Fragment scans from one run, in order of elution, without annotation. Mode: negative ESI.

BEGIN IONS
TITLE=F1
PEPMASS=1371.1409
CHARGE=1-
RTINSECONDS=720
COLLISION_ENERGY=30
131.088 16
304.235 71
304.273 20
388.829 15
456.505 17
755.331 18
1239.044 100
END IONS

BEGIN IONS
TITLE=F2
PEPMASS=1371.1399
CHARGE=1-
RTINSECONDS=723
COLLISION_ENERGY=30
135.053 17
285.016 17
304.242 100
353.961 19
642.434 17
711.250 22
711.381 19
812.735 22
1239.022 92
END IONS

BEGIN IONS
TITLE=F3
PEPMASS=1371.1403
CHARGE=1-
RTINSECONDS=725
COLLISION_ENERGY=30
131.088 24
208.890 16
304.250 87
984.759 21
1051.847 19
1239.037 100
END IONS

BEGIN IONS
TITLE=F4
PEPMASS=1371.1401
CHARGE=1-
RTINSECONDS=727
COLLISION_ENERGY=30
131.089 17
304.236 39
900.764 10
963.585 9
984.739 20
1238.020 13
1239.049 100
END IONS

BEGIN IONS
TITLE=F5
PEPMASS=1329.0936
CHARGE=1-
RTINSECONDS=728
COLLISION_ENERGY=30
234.777 26
250.743 25
301.737 26
304.262 100
711.424 31
791.968 25
947.410 24
984.739 26
1239.033 100
END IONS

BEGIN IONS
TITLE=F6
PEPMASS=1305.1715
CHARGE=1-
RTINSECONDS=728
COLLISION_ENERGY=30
94.093 32
127.901 32
289.818 38
304.222 57
304.259 100
432.962 43
711.284 34
719.835 34
END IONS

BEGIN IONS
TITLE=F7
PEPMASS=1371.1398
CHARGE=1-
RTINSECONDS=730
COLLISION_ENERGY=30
123.165 11
131.088 20
265.212 12
304.222 21
304.259 54
551.147 14
928.981 15
984.757 22
1239.034 100
END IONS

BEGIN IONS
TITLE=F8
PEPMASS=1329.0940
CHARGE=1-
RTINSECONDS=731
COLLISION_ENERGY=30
267.904 13
304.227 25
304.262 28
1239.031 100
END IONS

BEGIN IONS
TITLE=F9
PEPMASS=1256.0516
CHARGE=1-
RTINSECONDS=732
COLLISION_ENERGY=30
110.929 9
136.836 10
204.941 10
304.238 43
310.344 10
711.166 14
779.109 12
939.610 12
983.754 13
1238.027 100
END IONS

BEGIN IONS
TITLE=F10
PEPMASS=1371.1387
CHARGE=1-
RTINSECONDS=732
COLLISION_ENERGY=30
73.986 8
76.971 9
131.089 34
140.015 9
304.259 29
389.356 11
450.042 10
924.169 12
984.738 15
1239.040 100
END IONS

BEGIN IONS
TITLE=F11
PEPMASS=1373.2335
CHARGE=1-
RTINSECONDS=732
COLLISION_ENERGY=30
145.131 19
173.818 20
304.222 33
304.257 92
312.869 22
517.458 23
711.677 27
1001.463 20
1052.342 24
1241.045 100
END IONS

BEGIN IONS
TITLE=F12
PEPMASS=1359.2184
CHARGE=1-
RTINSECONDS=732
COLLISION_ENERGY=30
95.938 20
121.832 23
154.167 22
304.238 100
711.654 31
984.445 28
END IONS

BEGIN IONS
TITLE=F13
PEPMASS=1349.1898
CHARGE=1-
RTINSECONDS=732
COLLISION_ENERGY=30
94.979 21
237.913 21
304.243 100
310.269 22
390.894 24
711.245 39
793.110 24
836.528 23
END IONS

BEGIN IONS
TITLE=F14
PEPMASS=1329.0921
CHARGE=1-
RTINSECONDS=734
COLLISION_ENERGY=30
89.041 11
99.910 11
240.227 10
303.015 10
304.228 22
304.266 20
328.885 9
370.846 10
439.451 11
526.251 10
861.221 9
984.744 15
1206.721 14
1239.028 100
END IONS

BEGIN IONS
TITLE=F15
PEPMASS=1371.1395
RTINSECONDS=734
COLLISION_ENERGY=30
131.089 33
304.228 16
304.266 16
317.954 8
351.041 8
647.297 9
676.709 8
711.620 10
711.754 16
800.761 12
984.747 14
1166.057 10
1239.040 100
1369.557 9
END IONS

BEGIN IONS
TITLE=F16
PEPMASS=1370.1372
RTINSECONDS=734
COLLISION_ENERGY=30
131.089 42
224.178 8
236.749 9
255.859 8
304.234 21
378.349 8
483.739 8
711.260 10
871.136 9
983.736 46
1238.043 100
END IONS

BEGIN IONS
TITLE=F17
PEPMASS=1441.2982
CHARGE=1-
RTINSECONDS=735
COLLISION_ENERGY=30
196.133 28
218.097 28
304.264 100
340.286 26
373.917 30
712.100 32
712.240 38
END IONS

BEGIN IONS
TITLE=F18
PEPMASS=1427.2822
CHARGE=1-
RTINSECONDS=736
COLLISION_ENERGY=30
304.239 100
440.261 18
452.967 19
470.914 21
643.725 19
711.482 32
897.955 20
1098.520 19
END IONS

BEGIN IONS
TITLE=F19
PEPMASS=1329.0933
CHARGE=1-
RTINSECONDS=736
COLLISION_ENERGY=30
269.237 11
304.228 22
304.266 29
357.694 12
620.132 10
711.972 17
757.863 12
758.022 13
984.737 15
996.880 12
1239.035 100
END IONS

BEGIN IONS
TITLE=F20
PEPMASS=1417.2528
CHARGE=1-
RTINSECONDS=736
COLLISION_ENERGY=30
116.989 22
124.006 27
153.108 19
187.869 20
262.100 22
290.352 24
304.251 100
315.089 23
END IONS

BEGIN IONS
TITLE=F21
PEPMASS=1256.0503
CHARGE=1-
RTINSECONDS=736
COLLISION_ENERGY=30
84.095 14
220.073 12
270.018 12
304.244 66
442.126 12
711.123 19
983.739 25
990.135 12
1238.039 100
END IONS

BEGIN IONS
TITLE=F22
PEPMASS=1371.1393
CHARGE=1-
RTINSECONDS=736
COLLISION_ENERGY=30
131.088 17
206.911 9
225.064 9
304.264 26
588.841 12
711.644 12
984.741 31
1023.304 9
1239.036 100
1321.968 10
END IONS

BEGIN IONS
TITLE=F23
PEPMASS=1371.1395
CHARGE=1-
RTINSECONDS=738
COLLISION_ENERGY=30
131.089 24
132.064 5
304.246 33
350.861 7
380.926 6
389.408 6
984.738 32
1238.021 9
1239.046 100
1353.134 9
END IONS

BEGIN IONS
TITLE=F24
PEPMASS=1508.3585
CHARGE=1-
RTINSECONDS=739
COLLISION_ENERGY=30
85.073 18
88.244 17
303.140 19
304.250 100
711.501 25
786.177 21
END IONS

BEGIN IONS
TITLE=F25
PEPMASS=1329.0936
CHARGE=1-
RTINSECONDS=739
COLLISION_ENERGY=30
111.880 15
304.236 56
304.272 18
711.034 21
808.613 18
1239.031 100
END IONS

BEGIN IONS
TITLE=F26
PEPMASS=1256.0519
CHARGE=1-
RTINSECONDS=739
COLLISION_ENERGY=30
137.875 7
185.854 7
280.736 8
304.230 16
304.264 8
395.845 8
434.203 8
572.698 8
637.476 9
721.103 9
983.742 30
1238.042 100
END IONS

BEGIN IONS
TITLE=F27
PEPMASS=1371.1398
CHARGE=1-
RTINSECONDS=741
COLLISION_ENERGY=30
103.951 13
110.844 12
126.963 16
131.088 17
148.052 13
267.961 13
304.231 50
361.002 14
384.436 12
599.138 13
756.831 14
916.677 13
1239.046 100
END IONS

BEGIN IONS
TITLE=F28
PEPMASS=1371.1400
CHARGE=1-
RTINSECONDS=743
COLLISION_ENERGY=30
76.024 15
104.065 17
131.088 23
241.181 16
275.284 18
304.234 84
304.272 24
329.405 17
467.434 19
562.169 18
659.074 18
711.163 21
984.744 26
1239.036 100
END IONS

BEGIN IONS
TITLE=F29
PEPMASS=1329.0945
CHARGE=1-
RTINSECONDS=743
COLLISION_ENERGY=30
95.129 12
169.021 15
304.238 61
370.757 14
397.924 13
692.453 14
892.242 15
1239.026 100
END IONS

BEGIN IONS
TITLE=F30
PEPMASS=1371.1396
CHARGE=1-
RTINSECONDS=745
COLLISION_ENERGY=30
102.015 9
131.088 23
249.097 10
281.945 9
304.247 51
388.707 10
427.125 11
668.465 10
711.327 15
711.483 10
984.730 21
1239.040 100
END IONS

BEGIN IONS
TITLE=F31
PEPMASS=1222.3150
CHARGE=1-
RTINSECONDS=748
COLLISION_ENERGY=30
100.930 7
137.891 7
147.955 6
185.008 7
244.187 7
304.242 33
332.921 7
424.454 7
710.901 11
751.177 8
780.321 7
1222.309 100
END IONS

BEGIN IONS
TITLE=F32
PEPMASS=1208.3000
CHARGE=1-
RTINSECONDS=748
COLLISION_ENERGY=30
85.104 8
163.834 7
304.252 26
370.860 7
397.468 8
517.913 7
558.418 8
562.358 7
711.129 10
1208.296 100
END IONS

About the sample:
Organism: Homo sapiens
Mass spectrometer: Thermo Q Exactive HF hybrid Orbitrap
Genotype: HADHA mutant
Mass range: highmz
Treatment: fatty acid supplementation
Method: reversed phase C18, negative mode
Time: 6 days
Material: iPSC-derived cardiomyocytes
Study: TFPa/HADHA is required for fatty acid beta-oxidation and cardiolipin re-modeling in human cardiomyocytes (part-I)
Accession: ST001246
